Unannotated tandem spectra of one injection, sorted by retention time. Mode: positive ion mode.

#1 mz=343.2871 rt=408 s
peaks = [(323.251,8),(265.275,9),(264.268,65),(241.236,11),(240.233,28),(185.075,11),(184.074,100),(125.000,5),(98.986,6),(86.096,7)]

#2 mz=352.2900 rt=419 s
peaks = [(265.272,13),(264.270,65),(256.265,5),(185.079,5),(184.074,100),(125.000,20),(86.097,10)]

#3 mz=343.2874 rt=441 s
peaks = [(341.267,31),(265.274,4),(264.270,65),(240.235,13),(185.077,6),(184.074,100),(125.001,20),(86.096,6)]

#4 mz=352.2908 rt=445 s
peaks = [(265.273,15),(264.270,63),(185.077,5),(184.074,100),(125.000,23),(86.096,7),(82.066,5)]

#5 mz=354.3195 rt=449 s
peaks = [(265.271,11),(264.270,63),(185.077,4),(184.074,100),(124.999,21),(86.098,6)]

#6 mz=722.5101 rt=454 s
peaks = [(722.508,10),(679.465,13),(667.487,23),(666.484,83),(585.524,20),(543.496,23),(542.491,100),(184.074,77),(164.009,9),(146.982,20)]

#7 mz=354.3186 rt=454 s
peaks = [(265.275,9),(264.270,55),(185.078,5),(184.074,100),(125.001,22),(86.095,12),(82.066,5)]

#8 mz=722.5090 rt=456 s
peaks = [(722.508,13),(679.469,17),(667.489,21),(666.482,91),(585.524,21),(543.494,28),(542.492,100),(184.074,89),(164.009,11),(146.982,17)]

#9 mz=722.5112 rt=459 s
peaks = [(722.511,17),(679.469,19),(667.485,25),(666.483,88),(585.523,24),(543.493,27),(542.490,100),(184.074,99),(164.009,13),(146.982,22)]

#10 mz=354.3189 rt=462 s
peaks = [(265.272,11),(264.269,66),(185.077,5),(184.074,100),(125.001,19),(86.097,9)]

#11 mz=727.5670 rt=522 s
peaks = [(727.574,64),(669.503,46),(668.498,100),(545.510,34),(544.507,81),(364.291,17),(363.290,87),(337.274,38),(184.074,55),(146.982,41)]

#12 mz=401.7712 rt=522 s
peaks = [(296.111,7),(273.997,11),(272.009,9),(260.000,11),(258.004,8),(255.005,7),(202.035,9),(185.077,8),(184.074,100),(125.001,10)]

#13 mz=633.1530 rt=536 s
peaks = [(633.151,100),(631.485,26),(373.105,9),(357.070,35),(356.068,14),(355.068,14),(301.060,12),(287.004,9),(223.065,13),(184.074,15)]

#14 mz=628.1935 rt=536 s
peaks = [(371.100,26),(359.032,22),(357.069,32),(356.070,44),(355.070,100),(299.062,39),(285.010,51),(281.053,24),(225.044,40),(223.065,76)]

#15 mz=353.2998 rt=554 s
peaks = [(185.078,10),(184.074,100),(125.000,15),(98.985,5)]

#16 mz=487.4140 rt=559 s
peaks = [(487.413,100),(485.364,8),(431.385,3),(256.265,3)]

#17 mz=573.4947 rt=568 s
peaks = [(573.498,100),(571.460,7),(518.460,2),(517.460,3),(516.450,2),(515.443,4),(123.039,2),(95.086,3)]

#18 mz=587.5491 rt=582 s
peaks = [(587.549,100),(585.473,10)]

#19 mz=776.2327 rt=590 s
peaks = [(371.101,30),(359.030,38),(357.069,20),(356.072,34),(355.071,100),(299.063,38),(285.010,21),(281.053,23),(223.065,35),(184.074,44)]

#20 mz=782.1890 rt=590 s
peaks = [(782.188,100),(577.517,5),(389.306,6),(358.067,6),(357.070,14),(356.072,11),(355.070,10),(299.064,6),(207.999,30),(184.074,60)]

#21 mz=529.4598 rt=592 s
peaks = [(529.458,100),(527.437,14),(209.076,5),(191.082,7)]

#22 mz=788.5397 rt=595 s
peaks = [(786.503,22),(605.551,10),(604.539,24),(603.535,51),(602.526,10),(601.519,21),(265.255,8),(207.998,24),(185.076,11),(184.074,100)]

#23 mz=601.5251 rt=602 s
peaks = [(601.527,100),(599.508,15),(179.072,3),(123.038,2)]

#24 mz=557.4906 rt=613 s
peaks = [(557.490,100),(555.464,10),(555.352,6),(501.463,15),(487.400,5),(282.280,7),(237.111,6),(197.080,6),(153.053,5),(109.102,8)]

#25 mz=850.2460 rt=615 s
peaks = [(429.089,22),(371.101,33),(359.030,26),(357.069,18),(356.070,34),(355.071,100),(299.063,25),(285.011,14),(281.052,14),(223.064,18)]

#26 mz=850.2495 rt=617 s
peaks = [(429.088,26),(371.101,29),(359.029,27),(357.068,20),(356.072,30),(355.070,100),(299.062,28),(285.010,13),(281.051,14),(223.064,23)]

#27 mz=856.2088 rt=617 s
peaks = [(856.208,100),(797.520,14),(796.521,29),(373.096,17),(358.071,17),(357.069,32),(356.070,21),(355.071,19),(341.017,12),(299.068,15)]

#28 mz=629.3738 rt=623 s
peaks = [(629.372,100),(627.528,8),(586.531,2),(585.534,5),(572.518,1),(571.501,1),(299.060,1),(285.021,2),(251.126,1),(197.076,1)]

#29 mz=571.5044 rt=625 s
peaks = [(571.506,100),(569.493,27),(569.320,8),(568.568,4),(325.168,3),(251.127,3),(223.094,4),(197.078,3),(195.100,5),(193.086,3)]

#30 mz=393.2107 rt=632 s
peaks = [(393.212,100),(391.194,5)]

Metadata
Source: Homo sapiens
Instrument: maXis
Study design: Saliva from ten healthy volunteers was collected at nine time points over a day, with some time points taken before and after tooth brushing. The study profiles saliva metabolite variation over time and with brushing.
Preparation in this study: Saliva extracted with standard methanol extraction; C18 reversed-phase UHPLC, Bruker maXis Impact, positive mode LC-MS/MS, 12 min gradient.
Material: saliva
Method: Vials
Treatment: after tooth brushing
Extract: methanol
Time: time point 2
Data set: SEED - Saliva Metabolomics
